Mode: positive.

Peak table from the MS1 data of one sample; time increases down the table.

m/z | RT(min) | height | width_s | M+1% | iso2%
680.692 | 17.12 | 4.1e1 | 3 | - | -
670.619 | 17.12 | 3.6e1 | 7 | - | -
724.676 | 17.12 | 3.0e1 | 5 | - | -
146.982 | 17.12 | 2.8e1 | 14 | - | -
526.427 | 17.12 | 2.2e1 | 4 | - | -
365.889 | 17.12 | 2.1e1 | 7 | - | -
700.660 | 17.13 | 4.6e1 | 5 | - | -
510.498 | 17.13 | 4.4e1 | 19 | - | -
707.691 | 17.13 | 3.0e1 | 3 | - | -
326.878 | 17.13 | 2.7e1 | 5 | - | -
440.940 | 17.13 | 1.6e1 | 3 | - | -
540.544 | 17.14 | 5.1e1 | 9 | - | -
684.628 | 17.14 | 4.1e1 | 3 | - | -
569.575 | 17.14 | 3.4e1 | 3 | - | -
657.601 | 17.14 | 3.3e1 | 8 | - | -
535.486 | 17.14 | 3.2e1 | 4 | - | -
355.280 | 17.14 | 3.2e1 | 21 | - | -
685.200 | 17.14 | 3.1e1 | 6 | - | -
698.216 | 17.14 | 2.3e1 | 8 | - | -
713.660 | 17.14 | 2.1e1 | 2 | - | -
740.709 | 17.14 | 2.1e1 | 3 | - | -
695.502 | 17.14 | 1.9e1 | 3 | - | -
527.528 | 17.14 | 1.8e1 | 5 | - | -
766.742 | 17.14 | 1.7e1 | 6 | - | -
631.582 | 17.15 | 5.0e1 | 6 | - | -
469.926 | 17.15 | 4.6e1 | 6 | - | -
522.490 | 17.15 | 4.1e1 | 4 | - | -
627.564 | 17.15 | 3.9e1 | 7 | - | -
549.503 | 17.15 | 3.8e1 | 3 | - | -
698.663 | 17.15 | 3.8e1 | 4 | - | -
859.594 | 17.15 | 3.4e1 | 4 | - | -
546.491 | 17.15 | 3.4e1 | 3 | - | -
673.637 | 17.15 | 3.4e1 | 9 | - | -
533.482 | 17.15 | 2.5e1 | 4 | - | -
719.553 | 17.15 | 1.4e1 | 4 | - | -
633.603 | 17.16 | 5.1e1 | 9 | - | -
718.715 | 17.16 | 4.9e1 | 10 | - | -
642.587 | 17.16 | 4.9e1 | 10 | - | -
693.682 | 17.16 | 3.9e1 | 4 | - | -
611.633 | 17.16 | 3.7e1 | 8 | - | -
556.564 | 17.16 | 3.3e1 | 4 | - | -
710.662 | 17.16 | 3.2e1 | 5 | - | -
746.718 | 17.16 | 2.9e1 | 5 | - | -
102.090 | 17.16 | 2.3e1 | 20 | - | -
112.084 | 17.16 | 1.2e1 | 8 | - | -
560.512 | 17.17 | 4.6e1 | 11 | - | -
629.575 | 17.17 | 4.2e1 | 4 | - | -
615.552 | 17.17 | 4.2e1 | 7 | - | -
665.681 | 17.17 | 3.4e1 | 6 | - | -
671.627 | 17.17 | 2.8e1 | 7 | - | -
735.743 | 17.17 | 2.5e1 | 7 | - | -
724.704 | 17.17 | 2.3e1 | 4 | - | -
530.842 | 17.17 | 1.8e1 | 6 | - | -
383.269 | 17.17 | 1.7e1 | 5 | - | -
517.453 | 17.17 | 1.5e1 | 5 | - | -
112.088 | 17.17 | 1.1e1 | 7 | - | -
149.929 | 17.17 | 1.1e1 | 5 | - | -
392.299 | 17.17 | 1.0e1 | 4 | - | -
273.167 | 17.17 | 5.3e1 | 32 | - | -
692.696 | 17.17 | 5.3e1 | 5 | - | -
614.553 | 17.17 | 5.1e1 | 5 | - | -
574.521 | 17.17 | 5.1e1 | 4 | - | -
665.645 | 17.17 | 4.9e1 | 4 | - | -
859.605 | 17.17 | 4.9e1 | 5 | - | -
643.581 | 17.17 | 4.3e1 | 5 | - | -
689.668 | 17.17 | 3.8e1 | 4 | - | -
726.681 | 17.17 | 3.2e1 | 5 | - | -
146.980 | 17.17 | 2.7e1 | 8 | - | -
537.913 | 17.17 | 2.2e1 | 8 | - | -
393.295 | 17.17 | 2.0e1 | 7 | - | -
443.324 | 17.18 | 5.2e1 | 13 | - | -
659.622 | 17.18 | 3.9e1 | 11 | - | -
585.501 | 17.18 | 3.1e1 | 4 | - | -
544.468 | 17.18 | 2.8e1 | 6 | - | -
532.482 | 17.18 | 2.8e1 | 4 | - | -
571.494 | 17.18 | 2.5e1 | 3 | - | -
501.853 | 17.18 | 1.1e1 | 5 | - | -
577.545 | 17.19 | 5.2e1 | 15 | - | -
591.550 | 17.19 | 5.1e1 | 11 | - | -
420.320 | 17.19 | 4.6e1 | 6 | - | -
647.614 | 17.19 | 4.5e1 | 4 | - | -
654.602 | 17.19 | 4.2e1 | 6 | - | -
229.141 | 17.19 | 4.0e1 | 37 | - | -
498.897 | 17.19 | 2.8e1 | 10 | - | -
215.128 | 17.19 | 2.8e1 | 8 | - | -
605.889 | 17.19 | 2.3e1 | 3 | - | -
414.268 | 17.19 | 2.0e1 | 4 | - | -
499.496 | 17.19 | 1.3e1 | 4 | - | -
576.908 | 17.19 | 1.3e1 | 4 | - | -
493.446 | 17.19 | 1.2e1 | 5 | - | -
637.641 | 17.20 | 4.8e1 | 3 | - | -
600.545 | 17.20 | 4.6e1 | 20 | - | -
570.585 | 17.20 | 3.8e1 | 12 | - | -
573.512 | 17.20 | 3.5e1 | 15 | - | -
707.493 | 17.20 | 1.8e1 | 3 | - | -
478.437 | 17.20 | 1.5e1 | 4 | - | -
505.442 | 17.20 | 1.4e1 | 5 | - | -
769.745 | 17.20 | 1.2e1 | 4 | - | -
526.523 | 17.21 | 4.8e1 | 8 | - | -
584.598 | 17.21 | 4.0e1 | 6 | - | -
547.491 | 17.21 | 3.3e1 | 15 | - | -
511.496 | 17.21 | 2.6e1 | 11 | - | -
634.876 | 17.21 | 2.4e1 | 11 | - | -
583.486 | 17.21 | 2.3e1 | 8 | - | -
471.323 | 17.21 | 2.2e1 | 6 | - | -
486.498 | 17.21 | 1.6e1 | 5 | - | -
909.776 | 17.21 | 1.5e1 | 3 | - | -
581.579 | 17.22 | 5.4e1 | 17 | - | -
635.619 | 17.22 | 5.3e1 | 6 | - | -
651.655 | 17.22 | 5.2e1 | 12 | - | -
539.522 | 17.22 | 3.9e1 | 7 | - | -
669.616 | 17.22 | 3.4e1 | 4 | - | -
625.648 | 17.22 | 2.9e1 | 4 | - | -
444.332 | 17.22 | 2.0e1 | 6 | - | -
637.824 | 17.22 | 1.9e1 | 4 | - | -
259.150 | 17.22 | 1.3e1 | 6 | - | -
481.443 | 17.22 | 9.7e0 | 5 | - | -
656.598 | 17.23 | 4.2e1 | 4 | - | -
551.525 | 17.23 | 3.7e1 | 7 | - | -
561.513 | 17.23 | 3.6e1 | 7 | - | -
575.412 | 17.23 | 2.9e1 | 15 | - | -
575.526 | 17.23 | 3.9e1 | 12 | - | -
611.528 | 17.23 | 3.3e1 | 4 | - | -
484.485 | 17.23 | 2.7e1 | 17 | - | -
569.846 | 17.23 | 2.5e1 | 4 | - | -
518.467 | 17.23 | 2.4e1 | 7 | - | -
711.641 | 17.23 | 2.3e1 | 6 | - | -
579.556 | 17.24 | 5.6e1 | 15 | - | -
705.689 | 17.24 | 3.9e1 | 4 | - | -
549.509 | 17.24 | 3.9e1 | 7 | - | -
643.594 | 17.24 | 3.7e1 | 4 | - | -
520.486 | 17.24 | 3.3e1 | 8 | - | -
802.772 | 17.24 | 2.6e1 | 11 | - | -
559.491 | 17.24 | 2.3e1 | 3 | - | -
667.586 | 17.24 | 2.3e1 | 5 | - | -
519.464 | 17.24 | 1.9e1 | 7 | - | -
440.948 | 17.24 | 1.7e1 | 5 | - | -
555.562 | 17.25 | 3.0e1 | 24 | - | -
494.460 | 17.25 | 2.9e1 | 13 | - | -
712.668 | 17.25 | 2.7e1 | 7 | - | -
605.901 | 17.25 | 2.5e1 | 7 | - | -
639.663 | 17.25 | 2.3e1 | 5 | - | -
565.545 | 17.26 | 5.0e1 | 7 | - | -
716.680 | 17.26 | 4.5e1 | 4 | - | -
700.667 | 17.26 | 4.2e1 | 6 | - | -
542.568 | 17.26 | 2.1e1 | 5 | - | -
673.878 | 17.26 | 2.1e1 | 5 | - | -
186.149 | 17.26 | 2.0e1 | 7 | - | -
782.719 | 17.26 | 1.8e1 | 3 | - | -
516.435 | 17.26 | 1.8e1 | 6 | - | -
577.541 | 17.27 | 5.6e1 | 22 | - | -
615.554 | 17.27 | 4.8e1 | 2 | - | -
545.473 | 17.27 | 2.5e1 | 7 | - | -
715.666 | 17.27 | 2.3e1 | 5 | - | -
462.852 | 17.27 | 1.6e1 | 5 | - | -
757.692 | 17.27 | 1.4e1 | 3 | - | -
487.359 | 17.28 | 4.3e1 | 13 | - | -
569.581 | 17.28 | 3.5e1 | 9 | - | -
613.532 | 17.28 | 3.2e1 | 12 | - | -
304.972 | 17.28 | 3.2e1 | 12 | - | -
103.955 | 17.28 | 2.4e1 | 4 | - | -
217.107 | 17.28 | 1.6e1 | 4 | - | -
508.926 | 17.28 | 1.5e1 | 5 | - | -
504.439 | 17.28 | 1.5e1 | 5 | - | -
490.430 | 17.28 | 1.5e1 | 8 | - | -
631.586 | 17.28 | 5.5e1 | 16 | - | -
563.529 | 17.28 | 4.4e1 | 6 | - | -
556.567 | 17.28 | 3.7e1 | 8 | - | -
614.553 | 17.29 | 5.6e1 | 3 | - | -
553.540 | 17.29 | 5.2e1 | 16 | - | -
691.668 | 17.29 | 4.6e1 | 10 | - | -
732.729 | 17.29 | 3.7e1 | 10 | - | -
541.555 | 17.29 | 2.8e1 | 7 | - | -
666.813 | 17.29 | 1.8e1 | 7 | - | -
182.190 | 17.30 | 4.1e1 | 18 | - | -
401.939 | 17.30 | 3.1e1 | 3 | - | -
521.474 | 17.30 | 2.8e1 | 6 | - | -
634.888 | 17.30 | 2.6e1 | 5 | - | -
509.472 | 17.30 | 2.5e1 | 13 | - | -
735.748 | 17.30 | 2.0e1 | 3 | - | -
466.427 | 17.30 | 1.9e1 | 7 | - | -
812.800 | 17.30 | 1.5e1 | 6 | - | -
170.098 | 17.30 | 1.4e1 | 5 | - | -
663.649 | 17.31 | 4.4e1 | 3 | - | -
657.600 | 17.31 | 3.6e1 | 5 | - | -
627.553 | 17.31 | 3.5e1 | 5 | - | -
716.704 | 17.31 | 3.5e1 | 3 | - | -
671.624 | 17.31 | 2.4e1 | 3 | - | -
480.440 | 17.31 | 1.9e1 | 9 | - | -
507.467 | 17.31 | 1.8e1 | 7 | - | -
304.298 | 17.31 | 1.3e1 | 7 | - | -
906.802 | 17.31 | 1.3e1 | 3 | - | -
649.639 | 17.32 | 5.6e1 | 6 | - | -
583.596 | 17.32 | 4.2e1 | 10 | - | -
539.529 | 17.32 | 4.1e1 | 11 | - | -
727.680 | 17.32 | 2.4e1 | 4 | - | -
870.759 | 17.32 | 1.9e1 | 7 | - | -
609.609 | 17.33 | 5.2e1 | 5 | - | -
589.538 | 17.33 | 4.6e1 | 11 | - | -
469.922 | 17.33 | 4.4e1 | 4 | - | -
